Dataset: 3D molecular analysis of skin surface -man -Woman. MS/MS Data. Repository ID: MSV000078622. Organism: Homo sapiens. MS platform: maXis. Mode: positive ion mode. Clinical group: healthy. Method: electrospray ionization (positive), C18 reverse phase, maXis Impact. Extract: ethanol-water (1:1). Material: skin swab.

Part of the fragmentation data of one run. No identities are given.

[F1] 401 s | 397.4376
271.151=100.0%, 272.151=60.3%, 349.208=39.0%, 109.104=38.4%, 283.160=37.7%, 352.186=37.7%, 379.300=37.7%, 209.116=35.6%, 395.274=34.3%, 136.055=33.6%, 355.184=33.6%, 221.137=32.9%, 340.995=31.5%, 368.694=31.5%, 131.001=30.8%, 151.090=30.8%, 291.070=30.8%, 278.146=30.1%, 354.172=30.1%, 121.060=29.4%, 165.087=27.4%, 358.229=27.4%

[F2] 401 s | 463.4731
461.283=100.0%, 346.100=75.0%, 159.109=65.0%, 246.211=63.8%, 373.709=63.8%, 433.047=62.5%, 294.205=61.3%, 419.881=61.3%, 133.082=60.0%, 301.223=60.0%, 205.102=57.5%, 209.122=56.2%, 210.119=55.0%, 460.279=53.8%, 322.083=52.5%, 376.164=52.5%, 461.248=52.5%, 369.264=51.3%, 397.222=51.3%, 327.974=50.0%, 461.327=50.0%, 219.118=47.5%

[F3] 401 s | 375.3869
216.150=100.0%, 135.001=90.4%, 329.143=88.4%, 308.163=86.5%, 159.119=84.6%, 373.171=80.8%, 268.194=78.8%, 365.405=78.8%, 373.206=78.8%, 357.204=76.9%, 373.275=71.1%, 267.192=69.2%, 353.203=69.2%, 206.075=63.4%, 135.116=61.5%, 366.170=61.5%, 373.094=59.6%, 359.189=55.8%, 330.176=44.2%, 180.793=36.5%, 322.319=36.5%, 296.695=32.7%

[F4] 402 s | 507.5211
262.106=100.0%, 320.275=96.8%, 505.300=90.5%, 468.284=85.7%, 261.115=82.5%, 375.196=82.5%, 346.214=79.4%, 348.087=77.7%, 363.706=77.7%, 246.239=73.0%, 169.085=71.4%, 210.113=71.4%, 449.781=71.4%, 505.354=71.4%, 441.176=66.6%, 420.721=65.1%, 175.123=63.5%, 178.994=63.5%, 187.127=63.5%, 180.068=61.9%, 263.077=61.9%, 328.288=60.3%

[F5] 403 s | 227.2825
191.179=100.0%, 192.182=64.3%, 209.186=61.3%, 191.147=44.5%, 125.135=43.8%, 143.110=40.9%, 112.090=39.4%, 109.103=38.0%, 206.077=37.2%, 149.136=36.5%, 121.106=35.0%, 123.091=35.0%, 135.119=34.3%, 110.103=33.6%, 167.142=33.6%, 225.111=32.8%, 199.124=32.1%, 210.206=31.4%, 212.132=31.4%, 112.119=29.9%, 169.160=29.9%, 123.118=28.5%

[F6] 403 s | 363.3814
211.121=100.0%, 281.108=100.0%, 325.236=96.2%, 335.681=90.6%, 274.069=83.0%, 325.291=83.0%, 247.099=79.3%, 327.675=79.3%, 227.146=75.5%, 223.026=71.7%, 250.079=71.7%, 115.043=67.9%, 285.243=67.9%, 361.236=67.9%, 276.122=66.1%, 310.164=62.3%, 345.212=60.4%, 303.143=56.6%, 347.196=54.7%, 250.023=52.9%, 343.178=51.0%, 361.202=51.0%

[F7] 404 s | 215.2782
195.167=100.0%, 144.084=88.2%, 117.093=72.1%, 213.164=72.1%, 175.077=70.6%, 180.177=69.1%, 155.004=67.6%, 131.108=63.3%, 179.174=63.3%, 95.085=55.9%, 213.141=54.4%, 139.107=52.9%, 156.066=51.5%, 196.175=44.1%, 213.100=33.8%, 104.099=27.9%

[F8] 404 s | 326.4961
310.307=100.0%, 252.043=98.0%, 278.770=94.2%, 137.057=82.7%, 192.980=80.7%, 265.175=80.7%, 132.135=78.8%, 223.817=78.8%, 192.069=73.1%, 219.094=73.1%, 265.249=73.1%, 201.015=71.1%, 217.028=69.2%, 278.717=69.2%, 282.099=69.2%, 282.229=69.2%, 306.251=69.2%, 79.924=67.3%, 265.147=63.4%, 180.867=61.5%, 157.079=57.7%, 265.117=55.8%

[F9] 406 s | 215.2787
171.095=100.0%, 165.891=91.4%, 213.205=79.3%, 197.043=72.4%, 187.102=70.7%, 184.090=63.8%, 195.070=63.8%, 121.103=58.6%, 159.138=55.2%

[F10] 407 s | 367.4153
365.142=100.0%, 337.688=51.6%, 265.172=46.1%, 361.114=41.4%, 261.237=36.7%, 167.974=34.4%, 247.906=34.4%, 328.100=33.6%, 147.120=32.8%, 209.047=32.1%, 326.145=32.1%, 221.018=31.3%, 324.100=30.5%, 351.309=30.5%, 339.160=29.7%, 365.229=28.9%, 365.720=28.9%, 230.085=28.1%, 181.113=27.4%, 243.204=27.4%, 327.066=26.6%, 109.101=24.2%

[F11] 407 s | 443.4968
441.286=100.0%, 347.700=88.3%, 441.315=85.0%, 276.145=81.7%, 389.301=81.7%, 438.237=80.0%, 365.081=78.3%, 370.247=78.3%, 413.203=76.7%, 265.266=73.3%, 335.388=73.3%, 434.509=73.3%, 199.155=71.7%, 228.855=71.7%, 385.260=71.7%, 383.302=70.0%, 385.291=70.0%, 315.079=68.3%, 345.189=66.7%, 278.079=63.3%, 415.171=63.3%, 426.183=63.3%

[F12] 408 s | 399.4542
353.651=100.0%, 389.231=87.7%, 123.118=83.1%, 198.218=83.1%, 108.953=75.4%, 168.978=72.3%, 293.161=70.8%, 107.004=69.2%, 353.187=66.1%, 203.778=63.1%, 319.218=63.1%, 381.298=63.1%, 236.247=56.9%, 297.274=56.9%, 311.146=56.9%, 191.091=55.4%, 311.304=55.4%, 397.273=53.8%, 248.872=47.7%, 323.255=44.6%, 378.994=41.5%, 354.258=29.2%

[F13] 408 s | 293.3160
160.134=100.0%, 140.107=65.2%, 95.048=56.2%, 183.106=56.2%, 183.138=56.2%, 151.114=51.7%, 190.045=51.7%, 142.121=50.6%, 123.078=48.3%, 217.008=47.2%, 153.137=44.9%, 162.137=44.9%, 223.136=44.9%, 273.246=44.9%, 291.188=43.8%, 176.880=38.2%, 291.229=38.2%, 212.981=34.8%, 227.026=15.7%, 277.214=12.4%

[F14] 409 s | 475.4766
473.344=100.0%, 472.827=27.2%, 367.209=19.7%, 123.115=19.0%, 373.213=19.0%, 456.227=19.0%, 273.068=18.0%, 221.140=17.1%, 351.193=16.7%, 473.841=15.7%, 266.051=14.8%, 367.263=14.8%, 189.053=14.4%, 348.235=14.4%, 455.212=14.4%, 459.273=13.8%, 111.082=13.4%, 293.188=13.1%, 473.170=13.1%, 252.081=12.8%, 265.159=12.8%, 413.288=12.8%

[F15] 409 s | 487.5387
171.117=100.0%, 473.348=81.4%, 267.161=76.0%, 361.179=73.4%, 226.139=72.0%, 453.795=72.0%, 442.354=70.7%, 485.793=68.0%, 214.133=66.7%, 295.969=66.7%, 434.326=66.7%, 121.075=65.3%, 147.120=64.0%, 370.247=64.0%, 397.273=64.0%, 450.325=64.0%, 199.082=61.4%, 385.162=61.4%, 449.169=60.0%, 217.145=56.0%, 289.166=56.0%, 444.122=56.0%

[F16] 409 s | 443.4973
441.265=100.0%, 431.065=98.2%, 231.997=89.5%, 255.095=84.2%, 134.103=82.4%, 282.249=82.4%, 121.099=77.2%, 279.176=77.2%, 388.226=77.2%, 263.238=71.9%, 264.948=71.9%, 166.019=70.1%, 310.136=70.1%, 368.220=70.1%, 331.055=66.7%, 375.241=66.7%, 165.126=64.9%, 209.047=64.9%, 441.313=64.9%, 368.736=63.2%, 411.345=63.2%, 415.188=63.2%

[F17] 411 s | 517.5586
515.369=100.0%, 177.108=91.3%, 286.861=53.4%, 173.092=51.5%, 361.178=51.5%, 311.251=49.5%, 454.167=49.5%, 515.232=49.5%, 225.113=47.6%, 123.120=46.6%, 180.979=46.6%, 365.027=46.6%, 307.184=45.6%, 275.193=43.7%, 325.100=43.7%, 347.102=43.7%, 167.103=42.7%, 189.053=42.7%, 243.117=42.7%, 473.316=42.7%, 214.978=41.7%, 442.182=41.7%

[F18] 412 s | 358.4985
341.213=100.0%, 340.355=97.1%, 356.286=97.1%, 120.067=51.0%, 297.109=50.0%, 316.217=50.0%, 123.115=49.1%, 281.244=49.1%, 325.100=49.1%, 264.242=44.2%, 339.196=44.2%, 194.121=43.3%, 311.327=40.4%, 328.669=39.4%, 339.346=39.4%, 341.372=39.4%, 93.070=38.5%, 136.115=35.6%, 173.134=34.6%, 180.950=33.6%, 338.324=30.8%, 355.276=28.8%

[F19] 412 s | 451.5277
449.279=100.0%, 419.337=91.7%, 143.088=90.0%, 203.173=85.0%, 245.159=76.7%, 127.077=75.0%, 352.887=75.0%, 319.267=73.3%, 155.103=71.7%, 136.970=70.0%, 292.194=70.0%, 255.228=66.7%, 449.978=66.7%, 276.267=65.0%, 285.182=63.3%, 307.240=63.3%, 133.090=61.7%, 255.279=60.0%, 305.106=58.3%, 109.900=56.7%, 370.258=56.7%, 180.952=55.0%

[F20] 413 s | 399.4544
388.739=100.0%, 361.306=91.5%, 358.697=89.8%, 264.122=86.4%, 282.279=81.4%, 389.202=78.0%, 363.317=76.3%, 383.278=76.3%, 397.311=72.9%, 227.160=69.5%, 228.127=69.5%, 283.259=69.5%, 339.763=62.7%, 175.074=61.0%, 381.145=61.0%, 102.950=59.3%, 394.650=59.3%, 253.222=57.6%, 256.185=55.9%, 361.961=54.2%, 299.163=49.2%, 263.117=47.5%

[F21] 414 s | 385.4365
353.706=100.0%, 344.201=96.3%, 141.081=94.5%, 151.150=92.7%, 209.109=89.1%, 343.164=87.3%, 145.015=83.6%, 173.129=78.2%, 383.187=78.2%, 282.074=72.7%, 383.253=72.7%, 383.309=70.9%, 202.116=67.3%, 231.133=67.3%, 263.195=67.3%, 181.051=65.4%, 194.930=65.4%, 382.401=63.6%, 140.993=60.0%, 310.173=60.0%, 338.243=60.0%, 257.068=58.2%

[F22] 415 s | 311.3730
155.914=100.0%, 159.015=92.3%, 263.127=83.1%, 292.271=83.1%, 226.105=78.5%, 273.232=73.8%, 182.903=72.3%, 247.241=70.8%, 273.179=66.2%, 309.207=64.6%, 170.099=63.1%, 293.245=63.1%, 238.155=61.5%, 309.126=60.0%, 98.978=56.9%, 197.159=55.4%, 309.168=53.9%, 265.252=52.3%, 183.172=49.2%, 304.865=44.6%, 309.259=26.1%, 282.158=23.1%

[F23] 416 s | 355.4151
340.349=100.0%, 260.278=90.1%, 340.379=85.2%, 171.066=73.8%, 191.013=73.8%, 332.300=73.8%, 353.166=72.1%, 256.165=68.8%, 335.252=67.2%, 95.050=65.6%, 111.134=65.6%, 284.882=65.6%, 101.041=62.3%, 117.051=62.3%, 253.142=62.3%, 127.083=60.7%, 297.259=60.7%, 295.272=59.0%, 331.298=59.0%, 311.165=57.4%, 353.294=55.7%, 296.292=52.5%

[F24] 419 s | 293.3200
151.109=100.0%, 223.127=54.5%, 275.203=40.3%, 143.037=37.0%, 239.758=37.0%, 135.078=32.5%, 160.950=32.5%, 128.061=31.8%, 291.109=31.8%, 160.130=31.2%, 133.104=29.9%, 173.136=27.9%, 211.944=27.3%, 143.087=26.0%, 247.216=26.0%, 139.107=25.3%, 149.827=24.7%, 173.094=24.7%, 247.153=24.7%, 257.192=24.7%, 237.143=22.7%, 104.104=22.1%

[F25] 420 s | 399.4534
311.296=100.0%, 340.271=44.9%, 320.170=37.1%, 192.811=35.3%, 377.173=34.1%, 127.072=32.9%, 278.333=32.3%, 309.213=32.3%, 286.715=31.1%, 299.145=30.5%, 393.192=28.7%, 396.739=28.7%, 397.354=28.7%, 177.836=27.5%, 312.298=27.5%, 397.303=26.9%, 229.038=26.4%, 315.190=25.7%, 341.272=25.7%, 201.161=25.1%, 241.208=25.1%, 305.157=25.1%

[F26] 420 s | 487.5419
353.249=100.0%, 255.236=80.6%, 231.120=76.1%, 293.211=76.1%, 434.884=76.1%, 376.995=71.6%, 485.270=70.1%, 322.217=68.6%, 150.097=67.1%, 329.234=67.1%, 374.985=67.1%, 383.233=67.1%, 485.315=65.7%, 277.139=62.7%, 341.198=62.7%, 453.334=62.7%, 119.086=61.2%, 159.115=61.2%, 188.104=61.2%, 484.659=61.2%, 467.393=59.7%, 223.099=58.2%

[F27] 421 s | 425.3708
197.940=100.0%, 423.267=85.5%, 383.721=82.9%, 210.242=80.3%, 119.088=77.6%, 405.720=75.0%, 381.195=71.1%, 407.212=68.4%, 417.719=67.1%, 107.085=65.8%, 296.148=65.8%, 322.960=64.5%, 167.084=61.8%, 198.091=61.8%, 397.072=60.5%, 93.068=59.2%, 396.942=57.9%, 423.363=57.9%, 174.099=56.6%, 255.790=56.6%, 361.862=56.6%, 423.306=56.6%

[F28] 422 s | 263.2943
261.125=100.0%, 148.088=49.0%, 229.140=32.9%, 226.938=28.2%, 181.054=27.5%, 189.019=27.5%, 243.078=26.9%, 245.224=26.9%, 223.090=26.2%, 130.079=25.5%, 214.997=25.5%, 120.089=23.5%, 190.126=20.1%

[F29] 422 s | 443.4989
390.211=100.0%, 409.363=96.7%, 407.320=95.0%, 441.256=91.6%, 299.256=88.3%, 365.927=83.3%, 441.341=83.3%, 91.003=81.7%, 275.235=78.3%, 357.179=78.3%, 418.106=76.7%, 191.104=73.3%, 326.022=73.3%, 125.094=71.7%, 121.098=70.0%, 248.946=70.0%, 105.069=63.3%, 324.977=63.3%, 364.338=63.3%, 402.264=63.3%, 205.163=61.7%, 211.204=60.0%

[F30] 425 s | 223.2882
205.197=100.0%, 121.101=76.7%, 131.000=48.3%, 201.979=45.0%, 205.159=40.8%, 181.165=36.7%, 104.997=34.2%, 150.961=34.2%, 137.133=33.3%, 151.076=33.3%, 209.081=31.7%, 171.931=30.0%, 149.126=28.3%, 167.145=25.0%, 95.083=20.8%, 209.175=11.7%

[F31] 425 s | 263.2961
261.131=100.0%, 161.888=41.3%, 244.168=37.1%, 208.103=35.0%, 169.119=32.2%, 139.010=31.5%, 259.164=31.5%, 205.117=30.8%, 149.109=25.2%, 241.105=22.4%, 202.248=21.0%, 175.068=20.3%, 179.178=18.9%, 191.065=14.0%, 183.945=7.0%, 154.933=4.2%

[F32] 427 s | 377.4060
375.743=100.0%, 297.138=80.3%, 306.976=74.7%, 134.999=73.2%, 319.304=73.2%, 375.218=73.2%, 243.139=62.0%, 165.032=60.6%, 267.163=60.6%, 335.221=59.2%, 195.121=57.8%, 263.129=57.8%, 279.153=57.8%, 375.251=57.8%, 99.078=53.5%, 317.096=53.5%, 196.121=52.1%, 135.094=50.7%, 341.109=50.7%, 348.198=49.3%, 298.164=47.9%, 241.155=45.1%

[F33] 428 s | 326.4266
177.167=100.0%, 324.251=82.6%, 295.726=81.1%, 317.291=81.1%, 109.100=73.9%, 141.956=73.9%, 137.128=72.4%, 296.219=69.5%, 265.260=66.7%, 253.160=65.2%, 161.144=63.8%, 275.148=62.3%, 135.113=59.4%, 308.292=55.1%, 247.249=52.2%, 309.296=52.2%, 310.269=49.3%, 110.844=44.9%, 307.264=44.9%, 317.741=42.0%, 247.734=33.3%, 223.788=31.9%

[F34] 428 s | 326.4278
109.100=100.0%, 310.290=94.2%, 225.217=92.3%, 265.247=88.5%, 247.246=78.8%, 183.142=76.9%, 307.261=76.9%, 148.963=75.0%, 279.219=73.1%, 93.069=69.2%, 183.107=63.5%, 309.274=63.5%, 197.113=61.5%, 219.206=61.5%, 269.196=61.5%, 261.259=59.6%, 247.211=53.8%, 206.123=46.2%, 267.842=44.2%, 307.297=42.3%, 195.868=21.1%, 281.137=19.2%

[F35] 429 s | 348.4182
307.244=100.0%, 265.094=90.0%, 331.257=90.0%, 320.727=88.0%, 131.088=86.0%, 148.112=84.0%, 322.726=84.0%, 328.237=72.0%, 253.081=66.0%, 264.952=64.0%, 329.164=62.0%, 346.165=60.0%, 346.236=52.0%, 324.097=50.0%, 225.105=28.0%, 311.142=28.0%

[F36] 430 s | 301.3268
123.081=100.0%, 299.189=97.9%, 203.001=95.9%, 213.191=95.9%, 258.879=95.9%, 142.901=93.8%, 261.179=91.7%, 280.268=89.6%, 245.098=87.5%, 238.219=79.2%, 281.124=77.1%, 138.094=72.9%, 283.244=62.5%, 285.169=50.0%, 220.851=35.4%, 283.284=33.3%, 221.748=27.1%, 139.148=22.9%

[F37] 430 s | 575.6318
397.345=100.0%, 426.380=96.1%, 573.360=93.5%, 363.091=81.6%, 339.226=75.0%, 183.104=69.7%, 571.583=67.1%, 535.295=65.8%, 400.249=64.5%, 415.191=64.5%, 133.101=63.2%, 163.024=63.2%, 210.114=63.2%, 427.354=61.9%, 276.986=59.2%, 469.170=57.9%, 405.053=55.3%, 123.041=54.0%, 241.188=52.7%, 262.861=52.7%, 437.242=52.7%, 559.367=52.7%

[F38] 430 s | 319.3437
317.242=100.0%, 179.149=78.6%, 249.152=77.1%, 317.135=71.4%, 113.097=68.6%, 178.901=67.1%, 211.018=58.6%, 265.108=52.8%, 157.090=51.4%, 260.161=51.4%, 190.960=42.8%, 273.177=37.1%, 317.199=34.3%, 315.341=14.3%

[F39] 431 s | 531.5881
391.244=100.0%, 529.315=100.0%, 517.346=88.1%, 172.895=77.7%, 470.576=76.1%, 338.717=73.2%, 377.229=73.2%, 157.095=70.2%, 529.354=68.7%, 158.899=67.2%, 409.683=67.2%, 203.103=65.7%, 210.151=65.7%, 495.795=65.7%, 277.132=64.2%, 377.709=62.7%, 426.092=62.7%, 283.844=61.2%, 523.337=61.2%, 528.974=61.2%, 97.029=58.2%, 375.245=56.7%

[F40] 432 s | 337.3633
291.194=100.0%, 193.119=26.4%, 263.203=19.9%, 203.033=18.8%, 245.188=17.9%, 171.099=16.8%, 200.140=16.2%, 205.156=15.9%, 292.193=15.1%, 110.974=14.8%, 206.046=14.5%, 104.948=13.6%, 295.196=13.4%, 321.273=13.4%, 295.220=13.1%, 194.119=11.9%, 318.881=11.9%, 153.093=11.4%, 265.244=11.4%, 335.250=11.1%, 85.119=10.5%, 275.187=10.5%

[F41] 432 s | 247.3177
229.215=100.0%, 161.000=20.6%, 230.219=16.7%, 126.057=15.5%

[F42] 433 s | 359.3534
258.859=100.0%, 238.136=78.1%, 126.133=76.7%, 353.977=76.7%, 123.114=72.6%, 135.080=69.9%, 357.280=69.9%, 233.981=68.5%, 294.246=64.4%, 341.302=63.0%, 273.125=54.8%, 203.087=50.7%, 267.263=50.7%, 219.133=46.6%, 260.238=43.8%, 245.061=39.7%, 228.137=30.1%, 289.978=26.0%, 285.169=20.6%, 295.870=17.8%, 315.111=16.4%

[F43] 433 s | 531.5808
529.346=100.0%, 251.119=57.0%, 451.318=57.0%, 266.003=49.0%, 325.169=47.0%, 412.176=45.0%, 489.255=45.0%, 216.036=43.0%, 301.151=43.0%, 474.357=43.0%, 365.275=42.0%, 413.276=42.0%, 121.098=41.0%, 340.190=41.0%, 193.014=40.0%, 247.083=40.0%, 374.378=40.0%, 529.258=40.0%, 323.245=39.0%, 476.200=39.0%, 329.171=38.0%, 291.145=37.0%

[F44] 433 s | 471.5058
291.192=100.0%, 469.295=98.8%, 468.433=83.1%, 408.440=79.5%, 374.710=71.1%, 448.241=67.4%, 111.909=66.3%, 313.164=62.6%, 469.336=62.6%, 359.204=61.4%, 353.330=57.8%, 199.012=54.2%, 357.242=54.2%, 457.371=54.2%, 135.080=53.0%, 406.263=51.8%, 468.218=50.6%, 309.194=48.2%, 289.148=47.0%, 352.167=47.0%, 127.076=45.8%, 428.264=44.6%

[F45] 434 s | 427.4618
267.156=100.0%, 135.004=98.1%, 333.717=98.1%, 194.993=96.2%, 404.356=83.0%, 312.291=81.1%, 387.289=79.2%, 311.290=77.3%, 425.342=77.3%, 362.932=73.6%, 309.131=71.7%, 157.100=64.1%, 367.239=64.1%, 425.285=64.1%, 111.077=62.3%, 384.182=62.3%, 358.242=60.4%, 313.270=54.7%, 273.259=49.1%, 353.269=43.4%, 208.059=35.8%, 170.205=32.1%

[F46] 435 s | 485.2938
482.329=100.0%, 179.098=81.2%, 255.171=79.8%, 131.081=69.6%, 425.217=69.6%, 464.080=69.6%, 464.264=69.6%, 483.330=69.6%, 135.108=68.1%, 341.233=68.1%, 214.139=66.7%, 299.192=66.7%, 482.276=65.2%, 125.129=63.8%, 344.187=62.3%, 369.064=60.9%, 227.188=59.4%, 285.192=59.4%, 408.294=59.4%, 471.310=59.4%, 370.350=58.0%, 149.128=56.6%

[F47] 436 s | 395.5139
239.233=100.0%, 362.208=78.0%, 393.298=78.0%, 210.050=71.4%, 351.241=67.5%, 305.148=64.9%, 177.164=63.7%, 125.058=62.3%, 377.340=55.9%, 311.241=54.6%, 157.085=53.3%, 322.086=53.3%, 335.150=50.7%, 357.151=50.7%, 267.159=48.1%, 109.096=46.8%, 191.040=46.8%, 309.897=46.8%, 245.038=45.4%, 333.965=45.4%, 393.205=45.4%, 227.125=44.2%

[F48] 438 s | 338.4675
322.315=100.0%, 268.259=77.1%, 304.308=71.6%, 303.305=68.8%, 321.316=66.1%, 184.183=64.2%, 296.291=63.3%, 147.846=60.5%, 304.135=56.0%, 333.853=56.0%, 226.919=53.2%, 109.098=50.4%, 123.127=49.6%, 143.135=48.7%, 111.115=47.7%, 289.128=47.7%, 172.032=46.8%, 306.179=46.8%, 128.105=45.9%, 191.183=45.9%, 167.202=44.0%, 263.190=44.0%

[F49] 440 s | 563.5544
524.371=100.0%, 283.265=93.8%, 329.193=81.5%, 250.155=80.3%, 541.343=75.3%, 145.873=66.6%, 312.295=64.2%, 369.225=64.2%, 133.087=62.9%, 520.319=62.9%, 257.823=60.5%, 464.861=60.5%, 188.160=59.2%, 265.182=58.0%, 149.089=56.8%, 426.244=56.8%, 141.063=55.5%, 349.261=55.5%, 561.369=54.3%, 392.299=51.8%, 426.388=51.8%, 560.440=51.8%

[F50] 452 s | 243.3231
237.242=100.0%, 111.081=96.7%, 219.182=88.5%, 173.148=78.7%, 176.059=78.7%, 241.166=78.7%, 139.108=73.8%, 143.107=73.8%, 145.124=73.8%, 205.181=73.8%, 241.213=73.8%, 195.908=72.1%, 103.074=68.9%, 187.168=68.9%, 133.080=67.2%, 227.911=67.2%, 175.152=63.9%, 135.126=60.7%, 125.092=57.4%, 131.104=57.4%, 104.081=55.7%, 201.182=55.7%

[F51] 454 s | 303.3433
233.159=100.0%, 300.201=79.1%, 159.084=74.2%, 168.059=72.6%, 301.198=72.6%, 242.113=62.9%, 301.128=59.7%, 153.130=58.1%, 271.083=54.8%, 271.791=38.7%, 137.902=8.1%

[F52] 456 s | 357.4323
265.252=100.0%, 355.300=87.6%, 339.341=62.8%, 247.244=54.9%, 213.185=51.3%, 339.285=50.4%, 206.206=48.7%, 355.251=48.7%, 231.140=45.1%, 109.106=43.4%, 341.278=40.7%, 95.080=39.8%, 137.149=39.8%, 165.167=38.9%, 246.883=38.9%, 287.192=38.1%, 232.076=37.2%, 211.168=36.3%, 313.911=35.4%, 157.118=31.9%, 193.161=31.9%, 249.052=31.9%

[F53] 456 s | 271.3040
229.211=100.0%, 141.061=96.1%, 231.204=88.3%, 203.140=78.4%, 197.097=74.5%, 227.909=74.5%, 252.195=74.5%, 139.113=72.6%, 247.146=64.8%, 85.058=43.2%

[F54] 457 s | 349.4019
347.251=100.0%, 151.098=43.0%, 291.162=39.6%, 202.141=35.4%, 133.069=33.3%, 121.098=32.6%, 334.988=30.5%, 160.027=29.1%, 91.057=27.8%, 214.087=27.1%, 289.294=27.1%, 347.174=26.4%, 226.197=23.6%, 347.292=23.6%, 158.097=22.9%, 224.005=22.9%, 345.048=22.9%, 115.080=20.8%, 325.202=20.8%, 278.804=18.8%, 109.083=18.0%, 179.138=18.0%

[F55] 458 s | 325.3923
195.956=100.0%, 211.168=90.7%, 160.980=83.3%, 285.257=83.3%, 310.315=83.3%, 311.295=75.9%, 323.217=72.2%, 244.877=70.3%, 304.201=70.3%, 286.755=68.5%, 284.310=64.8%, 262.142=59.3%, 269.294=59.3%, 217.190=51.8%, 265.286=46.3%, 257.073=25.9%, 141.082=13.0%

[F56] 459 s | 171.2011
166.143=100.0%, 157.855=41.5%

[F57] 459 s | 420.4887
171.137=100.0%, 284.736=13.9%, 409.281=11.9%, 303.937=10.9%, 403.301=10.6%, 340.184=10.4%, 172.137=10.1%, 339.292=9.9%, 311.189=9.6%, 351.261=9.3%, 416.828=9.3%, 404.303=9.1%, 283.237=8.8%, 402.278=8.8%, 403.357=8.6%, 169.813=7.6%, 372.917=6.6%, 312.158=5.8%, 387.169=5.1%, 210.856=4.0%, 247.199=3.3%

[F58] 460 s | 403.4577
171.136=100.0%, 172.138=14.7%, 115.074=10.8%, 379.994=10.6%, 349.205=9.4%, 249.140=8.4%, 374.748=8.4%, 85.991=8.1%, 167.037=8.1%, 197.114=7.7%, 327.257=7.3%, 260.125=6.8%, 331.138=6.8%, 331.059=6.6%, 284.790=6.1%, 365.343=5.9%, 380.339=5.7%, 167.101=5.3%, 350.377=4.2%, 401.193=3.3%, 192.133=2.8%, 192.824=2.8%

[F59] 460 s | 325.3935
304.978=100.0%, 307.262=96.9%, 167.101=75.0%, 211.165=71.8%, 233.953=71.8%, 195.029=67.2%, 118.149=60.9%, 261.211=60.9%, 279.239=60.9%, 321.391=60.9%, 319.193=53.1%, 223.128=48.4%, 152.992=39.0%, 323.888=35.9%, 223.202=34.4%

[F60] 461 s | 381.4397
323.306=100.0%, 379.308=98.2%, 101.007=96.5%, 291.236=89.5%, 337.082=89.5%, 362.261=89.5%, 379.091=89.5%, 142.948=84.2%, 338.175=80.7%, 151.039=77.2%, 178.207=77.2%, 227.040=75.5%, 379.350=75.5%, 219.080=72.0%, 343.218=72.0%, 379.122=70.2%, 339.162=68.4%, 341.230=64.9%, 155.084=61.4%, 271.850=61.4%, 293.192=61.4%, 292.273=59.7%
